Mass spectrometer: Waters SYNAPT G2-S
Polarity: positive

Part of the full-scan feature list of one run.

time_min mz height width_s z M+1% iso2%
2.09 333.113 2.6e4 17 - - -
2.09 125.059 1.2e4 16 - - -
2.09 195.063 7.6e3 20 - - -
2.09 193.047 6.7e3 24 - - -
2.09 327.139 6.5e3 12 - - -
2.09 151.074 5.7e3 16 - - -
2.09 278.100 5.1e3 16 - - -
2.09 285.128 5.0e3 12 - - -
2.09 261.121 4.8e3 41 - - -
2.09 134.096 4.5e3 29 - - -
2.09 425.138 4.0e3 32 - - -
2.09 147.043 3.7e3 49 - - -
2.09 194.079 3.7e3 29 - - -
2.09 191.105 3.3e3 25 - - -
2.09 232.095 3.2e3 24 - - -
2.09 403.154 2.7e3 32 - - -
2.09 451.120 2.6e3 20 - - -
2.09 357.113 2.5e3 54 - - -
2.09 246.110 2.4e3 25 - - -
2.09 276.083 2.3e3 37 - - -
2.15 197.127 2.9e4 17 - - -
2.15 192.064 1.8e4 20 - - -
2.15 393.075 1.1e4 24 - - -
2.15 149.059 8.0e3 17 - - -
2.15 174.054 4.5e3 29 - - -
2.15 165.053 4.5e3 46 - - -
2.15 290.194 4.2e3 29 - - -
2.15 181.085 2.9e3 25 - - -
2.15 163.074 2.7e3 32 - - -
2.15 443.184 2.3e3 36 - - -
2.21 395.091 5.1e4 16 1 15 -
2.21 340.173 2.6e4 20 - - -
2.21 219.061 1.6e4 20 - - -
2.21 137.059 1.1e4 29 - - -
2.21 225.072 1.0e4 24 - - -
2.21 439.153 9.4e3 25 - - -
2.21 342.188 8.9e3 20 - - -
2.21 179.069 8.9e3 20 - - -
2.21 192.102 8.2e3 24 - - -
2.21 263.100 7.5e3 20 - - -
